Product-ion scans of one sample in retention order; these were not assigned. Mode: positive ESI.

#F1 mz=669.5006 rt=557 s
{"mz_values": [93.071, 132.102, 218.041, 229.159, 234.152, 244.134, 246.147, 253.098, 262.140, 274.140, 279.082, 280.155, 290.137, 318.127, 336.140, 351.239, 409.255, 466.320, 560.314, 622.026, 623.025, 667.392],
 "intensity_values": [115, 137, 98, 103, 224, 180, 134, 137, 115, 120, 251, 486, 138, 97, 225, 110, 111, 145, 163, 999, 189, 181]}

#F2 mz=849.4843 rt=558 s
{"mz_values": [155.009, 243.231, 299.257, 300.260, 301.263, 435.246, 578.515, 846.526, 847.530],
 "intensity_values": [29, 23, 999, 199, 33, 35, 26, 105, 57]}

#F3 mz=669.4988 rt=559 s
{"mz_values": [165.132, 179.988, 223.102, 234.151, 246.144, 248.126, 260.123, 262.148, 278.138, 279.131, 284.151, 290.133, 353.201, 365.210, 391.260, 392.266, 399.325, 539.404, 540.008, 622.030, 624.037, 667.392],
 "intensity_values": [164, 158, 150, 148, 273, 269, 206, 206, 185, 306, 162, 269, 164, 146, 228, 232, 158, 173, 179, 999, 206, 158]}

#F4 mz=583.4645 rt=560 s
{"mz_values": [121.098, 135.121, 137.143, 189.126, 193.121, 236.127, 238.115, 254.930, 256.121, 287.944, 292.196, 320.986, 324.256, 352.253, 354.946, 393.968, 401.337, 409.311, 465.278, 475.992, 558.013, 559.014],
 "intensity_values": [92, 98, 92, 96, 132, 191, 93, 107, 90, 90, 92, 101, 102, 178, 98, 127, 89, 96, 93, 147, 999, 154]}

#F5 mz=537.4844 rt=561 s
{"mz_values": [95.084, 109.101, 135.118, 162.131, 163.109, 179.070, 181.124, 190.121, 191.125, 206.116, 208.132, 218.120, 234.112, 235.118, 236.127, 237.128, 254.139, 255.140, 256.264, 535.322, 535.390, 537.480],
 "intensity_values": [234, 159, 135, 184, 426, 146, 148, 297, 180, 169, 301, 147, 255, 171, 999, 171, 478, 198, 178, 199, 181, 335]}

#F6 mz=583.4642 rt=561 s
{"mz_values": [109.103, 180.146, 190.128, 206.119, 218.119, 235.111, 236.127, 254.143, 255.135, 263.127, 274.930, 294.136, 364.243, 393.970, 413.974, 455.991, 475.988, 493.997, 558.014, 558.994, 559.030, 580.355],
 "intensity_values": [108, 114, 86, 93, 95, 90, 101, 146, 88, 102, 85, 110, 85, 117, 85, 94, 90, 91, 999, 104, 144, 94]}

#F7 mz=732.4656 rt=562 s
{"mz_values": [99.081, 117.090, 175.130, 176.991, 184.071, 195.002, 196.006, 260.162, 288.155, 306.168, 307.175, 537.483, 538.486, 559.468, 560.313, 591.533, 592.535, 612.415, 672.442, 673.449, 730.434, 732.462],
 "intensity_values": [43, 74, 51, 68, 46, 999, 77, 47, 51, 59, 43, 134, 59, 64, 47, 111, 47, 51, 53, 79, 43, 384]}

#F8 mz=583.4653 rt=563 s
{"mz_values": [131.110, 163.107, 175.112, 183.106, 234.116, 236.133, 238.107, 245.945, 254.135, 254.206, 278.168, 311.176, 323.247, 365.933, 368.249, 393.966, 413.973, 455.992, 475.992, 493.996, 558.014, 580.363],
 "intensity_values": [92, 85, 90, 99, 110, 390, 223, 86, 290, 110, 95, 84, 84, 99, 126, 110, 109, 120, 86, 92, 999, 94]}

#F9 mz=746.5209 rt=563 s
{"mz_values": [95.086, 109.101, 117.090, 159.137, 175.133, 186.123, 195.004, 233.175, 265.251, 313.198, 313.269, 339.290, 389.246, 447.289, 448.296, 505.335, 563.374, 577.515, 578.520, 621.415, 679.460, 737.492],
 "intensity_values": [93, 132, 172, 76, 95, 79, 164, 137, 71, 99, 95, 68, 153, 165, 68, 129, 110, 999, 297, 139, 88, 66]}

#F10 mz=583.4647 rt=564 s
{"mz_values": [182.047, 184.062, 210.119, 218.115, 236.125, 237.132, 238.107, 239.107, 254.144, 256.118, 263.174, 274.143, 296.176, 327.953, 368.236, 391.979, 413.982, 455.974, 475.993, 477.982, 558.012, 583.457],
 "intensity_values": [88, 93, 77, 101, 425, 190, 636, 173, 158, 172, 87, 77, 122, 77, 118, 78, 90, 160, 192, 83, 999, 83]}

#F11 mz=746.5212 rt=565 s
{"mz_values": [95.084, 99.079, 117.091, 157.120, 175.133, 186.125, 233.173, 265.253, 313.199, 331.208, 339.287, 389.250, 447.289, 505.333, 563.370, 575.499, 577.516, 578.520, 621.416, 622.415, 679.456, 737.492],
 "intensity_values": [65, 69, 152, 57, 148, 83, 110, 84, 61, 84, 82, 113, 203, 126, 98, 77, 999, 300, 168, 62, 118, 72]}

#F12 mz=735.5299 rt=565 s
{"mz_values": [87.043, 97.063, 101.095, 108.086, 115.075, 117.090, 137.106, 157.121, 175.133, 184.074, 195.002, 215.147, 233.175, 251.185, 306.168, 362.154, 538.491, 563.494, 565.515, 592.535, 732.473, 733.465],
 "intensity_values": [216, 183, 141, 360, 275, 521, 150, 301, 403, 130, 999, 142, 313, 223, 128, 169, 187, 130, 185, 197, 194, 186]}

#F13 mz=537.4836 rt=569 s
{"mz_values": [77.038, 81.072, 83.086, 95.085, 96.092, 97.101, 109.102, 123.116, 135.118, 137.131, 149.102, 152.145, 166.048, 205.136, 211.141, 221.221, 236.129, 256.262, 311.300, 330.113, 535.321, 537.482],
 "intensity_values": [182, 87, 83, 217, 92, 74, 154, 161, 74, 161, 95, 88, 121, 74, 90, 100, 235, 94, 110, 103, 224, 999]}

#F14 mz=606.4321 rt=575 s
{"mz_values": [121.099, 149.097, 189.128, 190.127, 217.120, 235.132, 245.122, 247.238, 258.148, 259.150, 276.158, 277.160, 322.165, 323.169, 336.180, 364.173, 382.186, 434.288, 435.285, 494.300, 604.535, 606.434],
 "intensity_values": [214, 174, 293, 178, 631, 266, 216, 122, 617, 150, 999, 256, 559, 171, 673, 320, 232, 433, 227, 144, 180, 811]}

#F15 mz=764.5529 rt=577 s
{"mz_values": [87.044, 99.083, 101.098, 108.086, 115.074, 117.090, 137.103, 157.121, 173.114, 175.133, 233.174, 239.236, 251.179, 265.247, 291.212, 313.269, 339.287, 425.311, 577.516, 578.517, 663.489, 761.566],
 "intensity_values": [95, 152, 92, 199, 204, 393, 81, 246, 122, 279, 201, 79, 118, 77, 75, 130, 213, 77, 999, 412, 82, 108]}

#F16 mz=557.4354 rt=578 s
{"mz_values": [95.090, 154.079, 157.098, 158.115, 167.069, 193.047, 212.976, 219.123, 229.112, 230.746, 233.164, 234.748, 350.346, 435.098, 448.858, 456.730, 502.592, 512.335, 540.393, 547.369, 555.224, 557.435],
 "intensity_values": [9, 8, 8, 7, 7, 7, 10, 8, 7, 7, 8, 8, 7, 7, 7, 8, 7, 7, 8, 8, 7, 999]}

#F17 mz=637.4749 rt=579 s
{"mz_values": [205.127, 223.142, 223.178, 224.152, 251.139, 269.149, 270.153, 307.203, 311.157, 329.166, 335.271, 353.206, 363.267, 364.262, 381.270, 423.285, 424.289, 441.289, 465.329, 553.424, 577.456, 637.474],
 "intensity_values": [317, 436, 286, 229, 344, 794, 270, 313, 401, 385, 248, 360, 421, 234, 999, 835, 331, 261, 486, 250, 337, 387]}

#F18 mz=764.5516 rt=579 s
{"mz_values": [81.074, 99.085, 108.085, 109.090, 115.074, 117.090, 123.117, 137.106, 157.124, 175.131, 233.170, 239.236, 265.251, 291.228, 309.230, 313.277, 577.517, 578.521, 589.510, 591.520, 663.490, 761.562],
 "intensity_values": [89, 69, 217, 69, 136, 379, 103, 82, 100, 277, 115, 106, 94, 74, 172, 73, 999, 275, 66, 92, 232, 65]}

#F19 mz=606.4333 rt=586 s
{"mz_values": [109.101, 121.101, 135.116, 157.125, 171.117, 188.066, 192.064, 217.128, 258.152, 263.150, 276.157, 277.160, 280.147, 304.153, 305.170, 322.163, 323.163, 327.224, 388.289, 434.288, 435.288, 606.428],
 "intensity_values": [188, 141, 168, 112, 120, 167, 121, 121, 115, 174, 545, 121, 124, 352, 135, 999, 204, 150, 144, 324, 203, 138]}

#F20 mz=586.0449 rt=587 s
{"mz_values": [177.087, 177.126, 178.091, 193.118, 194.121, 309.204, 310.210, 329.956, 337.235, 338.241, 351.955, 352.955, 353.227, 393.987, 441.311, 455.991, 475.994, 494.008, 558.014, 559.013, 584.416, 586.040],
 "intensity_values": [999, 110, 92, 301, 107, 278, 116, 71, 188, 86, 71, 85, 76, 93, 136, 98, 74, 78, 777, 118, 85, 128]}

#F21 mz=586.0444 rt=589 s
{"mz_values": [102.997, 137.061, 177.088, 179.104, 193.121, 194.121, 209.147, 265.173, 281.173, 309.199, 310.997, 337.234, 393.964, 441.317, 455.986, 469.336, 475.987, 494.004, 558.014, 558.116, 559.015, 586.045],
 "intensity_values": [81, 88, 916, 126, 220, 99, 104, 117, 138, 193, 86, 134, 147, 103, 192, 81, 77, 79, 999, 77, 117, 358]}

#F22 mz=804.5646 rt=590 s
{"mz_values": [115.074, 117.090, 118.093, 137.105, 157.123, 175.131, 177.120, 186.126, 233.172, 331.208, 389.248, 390.254, 447.293, 448.300, 503.312, 505.332, 563.372, 621.420, 677.446, 679.456, 737.497, 795.539],
 "intensity_values": [365, 500, 296, 277, 442, 805, 273, 392, 491, 359, 999, 265, 952, 330, 338, 463, 559, 351, 263, 351, 430, 328]}

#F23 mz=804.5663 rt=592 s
{"mz_values": [115.074, 117.090, 175.134, 186.122, 215.164, 233.172, 291.219, 313.197, 331.206, 371.237, 389.252, 429.273, 447.288, 448.293, 505.332, 537.484, 563.373, 621.413, 622.419, 679.459, 680.456, 737.495],
 "intensity_values": [528, 999, 537, 367, 278, 603, 294, 265, 250, 278, 689, 280, 591, 325, 804, 280, 409, 615, 251, 323, 350, 395]}

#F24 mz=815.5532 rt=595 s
{"mz_values": [97.063, 115.075, 117.089, 175.133, 186.122, 233.172, 302.934, 313.192, 389.251, 429.283, 447.290, 448.293, 505.334, 554.868, 561.361, 563.372, 621.411, 707.368, 737.500, 738.496, 813.528, 815.553],
 "intensity_values": [42, 38, 106, 47, 42, 72, 38, 59, 50, 39, 74, 70, 71, 48, 53, 66, 53, 37, 41, 39, 37, 999]}

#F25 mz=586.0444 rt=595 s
{"mz_values": [79.008, 95.086, 123.996, 144.937, 207.068, 217.121, 221.992, 225.078, 232.931, 245.932, 287.938, 321.126, 331.954, 351.960, 393.964, 413.968, 419.367, 433.983, 455.984, 475.995, 558.014, 586.040],
 "intensity_values": [86, 83, 77, 74, 87, 87, 76, 104, 99, 77, 75, 77, 82, 101, 249, 79, 80, 99, 208, 188, 999, 335]}

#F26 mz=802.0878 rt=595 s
{"mz_values": [115.076, 117.090, 157.120, 175.133, 195.004, 233.176, 291.217, 371.240, 389.246, 447.292, 503.321, 505.330, 506.331, 561.353, 563.374, 564.372, 621.417, 677.447, 679.453, 680.463, 737.497, 738.507],
 "intensity_values": [347, 999, 404, 722, 545, 312, 199, 213, 537, 384, 290, 397, 199, 248, 331, 224, 339, 225, 419, 258, 330, 296]}

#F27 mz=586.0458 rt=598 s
{"mz_values": [167.992, 177.165, 185.031, 205.994, 215.001, 233.171, 243.943, 252.972, 299.152, 393.968, 396.189, 413.979, 455.983, 475.997, 476.994, 490.465, 494.005, 540.227, 557.376, 558.013, 559.018, 586.042],
 "intensity_values": [79, 76, 84, 74, 79, 81, 115, 72, 72, 102, 71, 83, 181, 321, 91, 100, 102, 72, 82, 999, 93, 333]}

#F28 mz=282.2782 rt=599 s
{"mz_values": [85.026, 103.094, 105.072, 133.106, 134.097, 149.020, 150.026, 169.093, 175.081, 177.133, 185.876, 192.106, 197.135, 199.111, 201.128, 209.130, 211.110, 214.135, 226.149, 227.146, 242.170, 257.220],
 "intensity_values": [563, 623, 669, 526, 804, 759, 886, 556, 541, 608, 608, 751, 548, 781, 999, 811, 548, 766, 601, 571, 541, 533]}

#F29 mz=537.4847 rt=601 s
{"mz_values": [85.102, 95.084, 96.091, 97.107, 109.101, 121.061, 123.117, 137.132, 151.147, 151.182, 171.124, 179.179, 204.039, 221.222, 239.248, 282.285, 284.300, 311.295, 318.795, 385.368, 535.316, 537.483],
 "intensity_values": [353, 579, 169, 197, 317, 143, 325, 141, 361, 154, 143, 163, 148, 267, 285, 218, 139, 184, 304, 143, 618, 999]}

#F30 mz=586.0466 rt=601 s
{"mz_values": [124.080, 163.906, 168.006, 182.969, 206.965, 235.166, 236.130, 265.951, 267.942, 331.947, 331.976, 332.023, 347.950, 393.965, 395.003, 413.973, 455.986, 475.999, 496.008, 558.014, 559.007, 586.040],
 "intensity_values": [96, 97, 152, 119, 96, 97, 105, 93, 100, 155, 94, 96, 99, 257, 94, 155, 160, 241, 99, 999, 215, 818]}

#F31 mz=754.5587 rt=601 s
{"mz_values": [169.048, 198.975, 210.115, 228.123, 246.150, 261.079, 279.086, 299.259, 308.150, 313.270, 336.141, 337.147, 380.255, 467.298, 498.336, 537.487, 538.484, 539.487, 563.369, 577.520, 578.521, 579.525],
 "intensity_values": [90, 142, 87, 85, 88, 85, 94, 194, 90, 139, 119, 86, 124, 169, 128, 999, 347, 95, 109, 131, 177, 246]}

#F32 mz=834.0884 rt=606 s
{"mz_values": [117.091, 118.095, 157.101, 157.123, 175.133, 186.124, 233.172, 387.239, 389.250, 445.270, 447.290, 503.319, 505.334, 537.487, 563.374, 564.383, 621.414, 622.419, 679.455, 735.492, 737.494, 795.541],
 "intensity_values": [999, 266, 280, 311, 768, 375, 631, 273, 944, 285, 571, 290, 878, 410, 586, 271, 521, 345, 363, 310, 453, 286]}

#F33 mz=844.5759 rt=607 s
{"mz_values": [115.074, 117.090, 157.123, 175.132, 186.125, 233.172, 302.707, 331.210, 389.249, 447.290, 505.331, 506.333, 508.348, 563.379, 621.419, 622.405, 679.448, 737.496, 738.498, 795.529, 795.546, 844.576],
 "intensity_values": [86, 132, 47, 81, 61, 115, 44, 58, 207, 41, 63, 51, 42, 94, 55, 46, 93, 61, 58, 51, 42, 999]}

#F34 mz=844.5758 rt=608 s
{"mz_values": [99.082, 117.091, 157.104, 175.132, 186.124, 206.141, 233.173, 291.214, 299.257, 389.251, 447.290, 505.336, 506.345, 563.375, 621.416, 622.417, 679.460, 680.461, 681.450, 737.495, 795.533, 844.578],
 "intensity_values": [62, 158, 40, 82, 86, 50, 57, 44, 43, 98, 61, 100, 44, 76, 64, 45, 96, 38, 27, 59, 72, 999]}

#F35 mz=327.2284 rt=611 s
{"mz_values": [88.076, 98.984, 99.044, 100.075, 102.091, 111.078, 121.103, 123.086, 133.063, 147.080, 157.098, 162.106, 184.208, 191.179, 205.062, 230.136, 257.258, 280.153, 282.056, 285.223, 289.235, 327.228],
 "intensity_values": [78, 82, 104, 82, 115, 97, 85, 80, 75, 80, 76, 83, 83, 76, 77, 90, 83, 100, 81, 100, 76, 999]}

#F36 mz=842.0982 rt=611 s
{"mz_values": [99.081, 117.089, 117.107, 157.103, 175.130, 177.117, 233.175, 235.160, 255.165, 273.187, 291.215, 389.253, 390.256, 447.284, 505.336, 506.333, 537.474, 563.376, 621.414, 679.454, 737.505, 795.546],
 "intensity_values": [659, 759, 384, 359, 637, 521, 865, 368, 343, 593, 365, 696, 462, 999, 774, 378, 646, 602, 478, 446, 721, 846]}

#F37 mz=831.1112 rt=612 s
{"mz_values": [108.087, 115.076, 117.092, 157.102, 157.121, 175.132, 215.159, 233.172, 291.217, 299.257, 310.231, 314.197, 389.249, 390.251, 447.291, 448.296, 505.332, 563.374, 622.421, 679.457, 796.530, 829.581],
 "intensity_values": [359, 261, 633, 478, 390, 453, 245, 467, 248, 447, 265, 259, 464, 388, 883, 289, 703, 999, 241, 390, 270, 309]}

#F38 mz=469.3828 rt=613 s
{"mz_values": [81.069, 105.069, 125.097, 133.065, 139.998, 163.115, 201.204, 216.264, 217.124, 231.102, 238.126, 263.116, 287.170, 323.177, 349.287, 409.409, 421.275, 422.017, 427.313, 432.019, 467.538, 469.384],
 "intensity_values": [83, 103, 93, 79, 102, 103, 71, 72, 75, 89, 82, 79, 70, 74, 77, 72, 83, 82, 70, 89, 164, 999]}

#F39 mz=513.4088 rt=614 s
{"mz_values": [97.015, 124.087, 137.092, 151.145, 177.088, 190.906, 226.155, 227.086, 239.252, 256.255, 297.271, 300.019, 311.292, 343.230, 345.198, 345.227, 355.185, 359.208, 413.260, 448.278, 471.335, 513.411],
 "intensity_values": [55, 69, 52, 60, 53, 72, 58, 63, 58, 69, 66, 65, 56, 102, 58, 53, 68, 60, 81, 66, 61, 999]}

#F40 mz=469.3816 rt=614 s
{"mz_values": [102.130, 121.098, 139.112, 140.066, 173.129, 231.178, 233.016, 246.124, 284.294, 296.265, 298.118, 301.139, 329.169, 359.065, 416.316, 421.324, 424.369, 466.510, 466.539, 467.339, 467.529, 469.384],
 "intensity_values": [84, 66, 71, 61, 68, 60, 59, 60, 76, 76, 57, 114, 113, 62, 59, 67, 70, 61, 117, 75, 64, 999]}

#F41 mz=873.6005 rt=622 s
{"mz_values": [99.084, 115.076, 117.091, 157.102, 175.133, 186.123, 206.142, 233.177, 331.211, 387.240, 389.251, 447.291, 505.338, 561.361, 563.374, 564.381, 621.415, 679.453, 737.495, 795.545, 853.587, 873.597],
 "intensity_values": [49, 70, 164, 42, 52, 74, 46, 54, 67, 46, 82, 132, 80, 44, 85, 45, 59, 88, 66, 74, 47, 999]}

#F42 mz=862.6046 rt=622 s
{"mz_values": [99.083, 117.089, 157.101, 157.124, 175.132, 186.122, 233.175, 313.200, 331.206, 371.241, 389.249, 447.295, 448.296, 505.331, 563.372, 621.414, 622.417, 679.453, 737.499, 738.501, 795.540, 796.539],
 "intensity_values": [277, 964, 334, 419, 999, 281, 277, 265, 270, 302, 667, 531, 268, 597, 456, 476, 271, 725, 271, 265, 277, 260]}

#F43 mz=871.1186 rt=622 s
{"mz_values": [117.092, 157.104, 175.131, 186.123, 233.175, 291.214, 331.201, 367.268, 389.250, 447.293, 448.298, 503.318, 505.335, 506.336, 563.374, 621.415, 679.451, 680.468, 737.489, 795.544, 796.535, 853.580],
 "intensity_values": [999, 198, 514, 535, 314, 198, 269, 158, 337, 579, 174, 204, 636, 166, 688, 430, 509, 410, 253, 238, 279, 184]}

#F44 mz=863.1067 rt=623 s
{"mz_values": [115.076, 117.091, 157.103, 157.122, 175.132, 176.138, 186.125, 215.143, 233.174, 313.198, 371.240, 389.250, 447.288, 505.334, 545.362, 563.371, 621.421, 679.454, 680.462, 737.493, 796.537, 853.573],
 "intensity_values": [450, 909, 284, 546, 647, 274, 425, 465, 354, 308, 299, 552, 827, 999, 263, 548, 511, 620, 265, 411, 281, 283]}

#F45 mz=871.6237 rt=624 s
{"mz_values": [115.077, 117.090, 157.102, 157.121, 175.132, 186.124, 215.146, 233.174, 273.201, 291.214, 313.200, 389.250, 447.289, 505.330, 563.372, 621.412, 622.423, 679.460, 680.455, 737.502, 795.541, 853.585],
 "intensity_values": [269, 487, 530, 458, 424, 363, 257, 578, 298, 286, 363, 541, 752, 935, 999, 429, 329, 561, 335, 526, 407, 278]}

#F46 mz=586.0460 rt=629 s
{"mz_values": [125.992, 157.122, 171.114, 176.137, 186.123, 265.942, 287.952, 316.066, 339.281, 360.170, 390.251, 391.975, 409.281, 409.756, 433.980, 447.293, 474.006, 476.009, 504.319, 558.015, 559.016, 586.043],
 "intensity_values": [126, 132, 126, 140, 128, 144, 140, 130, 142, 140, 264, 154, 122, 146, 156, 221, 130, 205, 126, 999, 181, 215]}

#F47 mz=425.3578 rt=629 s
{"mz_values": [85.105, 109.105, 140.005, 148.065, 158.075, 161.028, 167.061, 173.096, 179.080, 193.191, 195.046, 241.163, 255.140, 269.193, 271.953, 277.150, 279.149, 304.255, 331.893, 373.421, 381.156, 425.359],
 "intensity_values": [142, 140, 139, 128, 142, 153, 128, 166, 137, 118, 111, 118, 109, 109, 115, 129, 139, 126, 109, 129, 108, 999]}

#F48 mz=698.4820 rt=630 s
{"mz_values": [95.065, 112.119, 115.117, 117.094, 119.092, 124.123, 174.154, 213.958, 233.180, 263.278, 309.206, 311.289, 321.075, 337.226, 371.284, 473.245, 523.465, 525.344, 559.462, 595.508, 692.580, 698.482],
 "intensity_values": [65, 62, 95, 90, 97, 70, 56, 67, 74, 58, 61, 77, 62, 57, 71, 62, 67, 59, 57, 57, 62, 999]}

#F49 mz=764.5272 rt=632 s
{"mz_values": [117.089, 244.165, 331.208, 351.721, 409.266, 429.291, 438.285, 447.286, 467.301, 467.813, 496.326, 496.824, 525.337, 525.849, 526.365, 554.371, 563.382, 577.514, 578.524, 679.469, 737.492, 764.527],
 "intensity_values": [149, 143, 242, 173, 238, 139, 233, 156, 203, 136, 260, 134, 198, 148, 148, 136, 196, 999, 304, 152, 140, 763]}

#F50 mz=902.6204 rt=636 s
{"mz_values": [99.083, 115.072, 117.091, 157.103, 157.126, 175.133, 177.118, 195.001, 233.173, 313.197, 389.250, 447.287, 448.301, 503.317, 505.331, 563.377, 621.416, 731.476, 738.496, 795.542, 853.571, 902.618],
 "intensity_values": [137, 93, 167, 96, 93, 160, 86, 171, 145, 96, 122, 175, 100, 100, 155, 135, 107, 99, 77, 111, 102, 999]}

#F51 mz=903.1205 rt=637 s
{"mz_values": [87.044, 117.090, 157.119, 175.131, 186.127, 195.002, 233.174, 313.201, 331.212, 372.239, 389.249, 447.291, 505.337, 563.377, 621.422, 677.439, 679.452, 737.502, 738.498, 795.542, 901.613, 903.123],
 "intensity_values": [51, 88, 55, 84, 123, 53, 53, 52, 49, 57, 95, 67, 96, 90, 77, 50, 94, 81, 56, 62, 126, 999]}

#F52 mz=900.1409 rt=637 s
{"mz_values": [97.065, 99.080, 117.093, 175.132, 195.002, 197.113, 215.142, 233.173, 371.234, 389.250, 447.290, 505.334, 537.504, 563.378, 621.416, 622.417, 679.460, 680.456, 731.481, 737.494, 796.559, 853.569],
 "intensity_values": [463, 414, 999, 941, 684, 335, 976, 655, 344, 751, 918, 548, 338, 702, 649, 545, 495, 396, 449, 521, 332, 428]}

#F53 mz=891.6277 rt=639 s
{"mz_values": [115.074, 117.089, 137.105, 157.105, 157.124, 175.132, 186.125, 233.174, 313.198, 371.240, 389.248, 390.260, 447.293, 505.335, 563.372, 621.417, 622.422, 679.456, 737.495, 795.542, 853.576, 854.579],
 "intensity_values": [544, 499, 260, 534, 800, 446, 270, 536, 371, 377, 502, 438, 999, 722, 500, 465, 327, 659, 459, 396, 281, 287]}

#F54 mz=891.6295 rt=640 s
{"mz_values": [99.082, 115.071, 117.092, 159.134, 175.133, 186.124, 215.144, 233.172, 291.213, 389.249, 447.291, 505.339, 506.340, 563.375, 564.381, 621.417, 679.458, 735.475, 737.496, 795.538, 796.544, 853.593],
 "intensity_values": [329, 406, 435, 281, 999, 456, 312, 543, 341, 358, 787, 393, 308, 728, 350, 314, 599, 360, 362, 560, 323, 604]}

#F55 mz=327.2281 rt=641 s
{"mz_values": [95.088, 98.980, 111.030, 116.967, 121.105, 149.029, 166.076, 195.118, 198.115, 202.860, 210.885, 228.896, 231.063, 238.880, 245.031, 245.887, 256.888, 267.172, 299.228, 325.168, 325.213, 327.230],
 "intensity_values": [121, 98, 97, 150, 121, 129, 92, 109, 126, 109, 148, 135, 103, 173, 95, 164, 103, 120, 98, 118, 188, 999]}

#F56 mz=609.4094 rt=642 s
{"mz_values": [117.097, 157.117, 161.076, 178.135, 253.131, 281.296, 299.070, 309.337, 351.231, 389.251, 390.254, 408.928, 409.764, 439.301, 447.293, 448.301, 467.305, 505.332, 553.199, 563.467, 565.567, 609.409],
 "intensity_values": [180, 157, 125, 121, 125, 172, 125, 121, 123, 206, 208, 134, 163, 136, 219, 178, 193, 221, 136, 121, 146, 999]}

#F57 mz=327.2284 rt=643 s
{"mz_values": [115.963, 118.967, 139.110, 142.123, 174.997, 176.864, 181.121, 192.880, 197.098, 217.880, 220.868, 223.147, 225.048, 228.898, 230.876, 233.900, 238.879, 242.883, 261.910, 284.304, 325.213, 327.227],
 "intensity_values": [125, 94, 112, 105, 102, 93, 110, 102, 110, 93, 141, 99, 117, 169, 145, 249, 150, 115, 126, 165, 139, 999]}

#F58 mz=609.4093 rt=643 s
{"mz_values": [82.943, 97.068, 117.092, 157.121, 175.073, 175.136, 321.197, 322.207, 331.217, 389.253, 409.257, 409.776, 438.299, 438.797, 447.303, 467.310, 496.823, 506.331, 564.372, 602.766, 603.406, 609.409],
 "intensity_values": [151, 154, 165, 221, 154, 147, 165, 136, 169, 251, 167, 136, 186, 215, 186, 256, 195, 215, 156, 136, 138, 999]}

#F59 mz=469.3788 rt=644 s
{"mz_values": [88.113, 151.118, 160.126, 166.089, 170.019, 175.026, 199.028, 203.018, 223.200, 263.271, 267.270, 301.154, 339.181, 340.186, 349.339, 352.157, 375.256, 377.361, 466.529, 467.374, 467.531, 469.384],
 "intensity_values": [83, 86, 82, 76, 71, 109, 69, 103, 66, 86, 85, 71, 123, 66, 80, 81, 69, 77, 113, 72, 123, 999]}

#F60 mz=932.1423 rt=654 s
{"mz_values": [99.083, 117.090, 157.107, 175.130, 186.120, 302.198, 331.203, 389.245, 447.291, 505.332, 563.378, 564.374, 621.422, 622.420, 679.466, 680.456, 737.483, 737.527, 795.545, 929.647, 930.629, 932.142],
 "intensity_values": [66, 92, 139, 102, 110, 66, 64, 63, 144, 63, 104, 88, 156, 81, 81, 89, 68, 87, 116, 74, 177, 999]}

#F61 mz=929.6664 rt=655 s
{"mz_values": [99.080, 115.074, 117.091, 157.123, 166.125, 175.131, 186.126, 233.172, 244.164, 273.183, 389.254, 445.272, 447.291, 505.333, 563.373, 564.368, 621.416, 679.460, 737.498, 795.530, 853.581, 912.632],
 "intensity_values": [396, 586, 563, 378, 347, 999, 838, 736, 525, 508, 566, 332, 488, 514, 785, 453, 673, 832, 413, 347, 517, 326]}

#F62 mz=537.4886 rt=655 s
{"mz_values": [83.086, 123.135, 141.172, 202.051, 237.054, 254.918, 262.250, 281.302, 284.260, 285.018, 311.317, 318.790, 322.234, 327.217, 333.002, 339.153, 363.789, 375.094, 393.386, 496.042, 535.326, 537.484],
 "intensity_values": [124, 139, 131, 124, 122, 122, 186, 133, 124, 141, 139, 201, 129, 167, 124, 122, 150, 129, 122, 124, 999, 551]}

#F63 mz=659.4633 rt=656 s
{"mz_values": [119.088, 164.925, 177.111, 191.111, 211.087, 211.143, 212.137, 212.782, 263.155, 327.231, 333.282, 343.041, 345.076, 352.194, 407.168, 456.085, 491.378, 559.468, 589.258, 621.395, 639.753, 659.463],
 "intensity_values": [47, 41, 47, 41, 53, 48, 40, 48, 54, 67, 41, 46, 48, 41, 41, 41, 40, 40, 47, 47, 57, 999]}

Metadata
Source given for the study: environmental samples
Mass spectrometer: maXis
Preparation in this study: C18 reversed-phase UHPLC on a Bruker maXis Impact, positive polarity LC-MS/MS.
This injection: material: bacterial isolate; setting: cave
Study: Cave Bacteria Metabolic Profiling
